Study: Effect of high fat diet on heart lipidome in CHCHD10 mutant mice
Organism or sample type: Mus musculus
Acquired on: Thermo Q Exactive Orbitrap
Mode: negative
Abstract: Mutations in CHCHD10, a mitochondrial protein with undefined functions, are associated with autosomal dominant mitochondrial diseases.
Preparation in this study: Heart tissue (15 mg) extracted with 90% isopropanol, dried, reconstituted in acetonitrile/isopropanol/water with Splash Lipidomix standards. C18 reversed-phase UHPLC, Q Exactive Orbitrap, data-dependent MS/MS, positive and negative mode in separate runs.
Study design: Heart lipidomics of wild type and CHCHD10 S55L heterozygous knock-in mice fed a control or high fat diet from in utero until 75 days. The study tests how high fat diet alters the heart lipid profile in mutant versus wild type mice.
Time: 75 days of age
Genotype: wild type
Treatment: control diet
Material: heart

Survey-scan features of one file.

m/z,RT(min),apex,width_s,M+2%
880.5289,20.12,2.9e5,11,15
1490.1166,20.12,1.9e5,7,45
802.5178,20.12,1.8e5,8,38
828.5189,20.12,1.3e5,11,-
1532.1614,20.12,1.1e5,8,35
1512.1018,20.12,9.8e4,8,49
1178.7813,20.12,9.8e4,9,-
897.5204,20.12,9.2e4,13,-
1538.1126,20.12,9.1e4,9,-
1498.1187,20.12,8.3e4,8,-
832.6540,20.12,7.5e4,7,-
896.5018,20.12,7.4e4,8,-
235.9261,20.12,7.3e4,54,-
1562.1107,20.12,6.2e4,6,-
1516.1334,20.12,6.1e4,9,-
931.6401,20.12,5.6e4,8,-
854.5271,20.12,4.7e4,13,-
862.5605,20.14,4.0e5,11,-
820.5479,20.14,2.1e5,12,-
868.6449,20.14,1.9e5,11,-
807.5501,20.14,1.8e5,5,-
1540.1298,20.14,1.3e5,7,-
874.5114,20.14,9.4e4,9,42
930.5481,20.14,7.5e4,12,-
888.5358,20.14,5.7e4,6,-
976.6273,20.14,5.7e4,8,-
931.4921,20.14,5.6e4,7,-
892.6444,20.16,2.1e5,11,-
976.6964,20.16,1.2e5,8,-
948.5192,20.16,1.0e5,8,-
943.6724,20.16,9.2e4,8,-
760.5662,20.18,3.0e5,9,15
714.5458,20.18,2.2e5,11,-
879.5484,20.18,1.4e5,11,-
791.5797,20.18,9.9e4,15,-
688.5297,20.18,8.8e4,9,-
832.5455,20.18,8.4e4,7,-
1065.9951,20.18,4.9e4,33,-
892.6797,20.18,4.5e4,8,-
925.6296,20.18,4.4e4,7,-
820.6132,20.20,3.3e5,8,-
807.5984,20.20,7.8e4,5,-
894.6210,20.20,6.2e4,19,-
675.5378,20.20,4.7e4,5,-
633.6202,20.20,4.4e4,12,-
914.6119,20.22,3.1e5,12,19
863.6139,20.22,2.3e5,11,19
1586.9532,20.22,1.8e5,9,44
1369.8582,20.22,1.2e5,11,40
982.6007,20.22,6.8e4,12,-
822.6341,20.22,6.2e4,8,-
901.6335,20.22,5.9e4,5,-
931.5996,20.22,5.5e4,9,-
1183.7193,20.22,4.6e4,11,-
698.5504,20.24,5.4e5,9,12
910.6542,20.24,2.9e5,15,-
873.6394,20.24,1.5e5,21,-
838.6337,20.24,1.5e5,13,-
1152.7635,20.24,1.4e5,9,32
952.6280,20.24,1.2e5,11,-
836.5935,20.24,1.0e5,11,61
864.5681,20.24,9.8e4,15,-
866.6281,20.24,6.7e4,12,-
907.5509,20.24,4.6e4,8,-
849.6710,20.26,4.1e5,11,18
790.6018,20.26,3.5e5,9,-
816.6141,20.26,2.6e5,12,-
857.6760,20.26,2.5e5,11,-
1294.7067,20.26,5.5e4,15,-
906.5476,20.26,4.3e4,12,-
970.6094,20.28,6.9e4,9,-
807.6183,20.30,4.5e5,9,39
757.6184,20.30,3.3e5,8,16
953.6212,20.30,3.0e5,9,16
868.6081,20.30,2.7e5,13,25
902.6248,20.30,2.3e5,8,-
875.6092,20.30,1.4e5,9,-
979.6946,20.30,1.1e5,5,-
636.8795,20.30,9.4e4,15,-
1277.7213,20.30,9.3e4,12,-
839.6356,20.30,8.6e4,12,-
869.6802,20.30,7.8e4,11,-
601.8958,20.30,7.7e4,16,-
1021.6102,20.30,7.6e4,9,-
962.5664,20.30,6.5e4,12,87
737.5708,20.30,6.4e4,7,-
624.5327,20.30,6.1e4,14,-
1590.2893,20.30,5.6e4,6,-
204.4139,20.30,4.6e4,6,-
570.9024,20.30,4.5e4,12,-
877.6051,20.30,4.4e4,7,-
896.5801,20.32,2.0e5,9,26
755.5803,20.32,1.3e5,12,-
635.8827,20.32,1.3e5,22,-
633.8854,20.32,1.2e5,25,-
593.3719,20.32,7.8e4,5,-
913.5703,20.32,6.6e4,13,-
958.7232,20.32,6.2e4,8,-
1225.7068,20.32,6.1e4,15,-
852.6554,20.32,6.1e4,7,-
631.8901,20.32,4.4e4,15,-
231.9317,20.34,3.2e5,122,-
265.1481,20.34,1.3e5,22,-
632.8864,20.34,1.2e5,27,-
600.8970,20.34,7.1e4,13,-
817.7257,20.34,6.7e4,5,-
947.6049,20.34,6.4e4,11,-
346.0558,20.34,5.7e4,60,-
289.0567,20.34,4.7e4,31,-
1575.2271,20.36,2.4e5,7,67
602.8918,20.36,1.7e5,14,-
1551.2226,20.36,1.1e5,8,60
826.6418,20.36,7.3e4,13,-
632.9391,20.36,6.0e4,58,-
1479.9535,20.36,5.5e4,23,-
651.9509,20.36,4.9e4,42,-
1567.1946,20.36,4.8e4,14,-
1571.1233,20.36,4.5e4,9,-
808.5871,20.37,3.4e5,12,16
872.6410,20.37,1.9e5,23,-
894.6612,20.37,1.4e5,13,-
766.5759,20.37,9.9e4,13,-
904.5258,20.37,5.7e4,15,-
1596.1358,20.37,5.6e4,6,-
1574.1500,20.37,4.3e4,9,-
865.5728,20.39,3.7e5,12,-
1582.1582,20.39,2.9e5,8,61
886.5395,20.39,2.0e5,9,-
932.5353,20.39,2.0e5,12,-
200.6469,20.39,1.0e5,9,-
989.6602,20.39,8.4e4,7,-
947.5048,20.39,5.9e4,8,-
983.5437,20.39,5.6e4,9,-
1580.1384,20.39,5.3e4,8,-
1277.8466,20.39,5.2e4,13,-
1590.1835,20.39,4.9e4,8,-
945.5126,20.39,4.6e4,14,-
298.1565,20.39,4.5e4,22,-
200.8976,20.39,4.4e4,8,-
938.5514,20.41,4.7e5,12,19
863.5549,20.41,3.6e5,14,-
740.5613,20.41,3.2e5,9,13
914.5511,20.41,2.2e5,12,-
841.5722,20.41,1.7e5,12,-
862.5376,20.41,1.6e5,12,-
955.5416,20.41,1.6e5,13,-
1235.7474,20.41,1.1e5,26,-
1006.5391,20.41,1.1e5,13,-
954.5264,20.41,1.1e5,8,-
783.6372,20.41,1.1e5,13,-
960.6699,20.41,1.0e5,11,-
1558.1565,20.41,9.9e4,7,46
979.6369,20.41,8.4e4,15,-
860.5989,20.41,8.4e4,11,-
989.5083,20.41,8.3e4,11,-
1480.9570,20.41,4.7e4,16,-
965.5092,20.41,4.7e4,8,-
801.9756,20.41,4.3e4,6,-
900.5521,20.43,1.1e5,11,-
908.5330,20.43,7.3e4,12,-
1000.5215,20.43,7.2e4,12,-
930.5249,20.43,5.9e4,11,-
903.5294,20.43,4.8e4,11,-
911.6512,20.45,4.1e5,25,16
1023.5276,20.45,6.9e4,13,-
982.5402,20.45,5.7e4,15,-
868.6454,20.47,2.2e5,11,-
1216.7759,20.47,8.3e4,20,-
931.5422,20.47,8.3e4,16,-
928.5255,20.47,7.2e4,19,-
1239.7813,20.47,7.0e4,15,-
1368.1193,20.47,5.8e4,6,67
972.5303,20.47,5.2e4,11,-
678.5300,20.49,4.9e5,9,8
564.5354,20.49,2.5e5,9,-
819.6327,20.49,2.0e5,6,-
934.6561,20.49,1.8e5,9,-
775.5861,20.49,1.0e5,7,-
1236.7531,20.49,9.9e4,25,-
751.6214,20.49,7.1e4,8,-
1344.1195,20.49,5.1e4,6,-
724.5201,20.51,1.7e5,8,-
709.4589,20.51,4.9e4,9,-
699.4306,20.51,4.7e4,6,-
736.5671,20.53,1.3e5,8,-
689.4021,20.53,8.1e4,8,65
379.1564,20.53,4.9e4,18,-
595.5431,20.55,2.0e5,11,-
1016.7273,20.55,1.9e5,8,17
888.5742,20.55,1.9e5,6,-
905.5665,20.55,8.7e4,7,-
652.5456,20.55,7.0e4,13,-
957.5607,20.55,5.6e4,7,-
778.3579,20.55,5.6e4,8,-
585.5141,20.55,5.4e4,7,-
785.5895,20.55,5.1e4,12,-
410.1621,20.55,4.6e4,8,-
780.3542,20.55,4.3e4,6,-
762.6038,20.57,5.5e5,11,13
848.5788,20.57,2.8e5,13,-
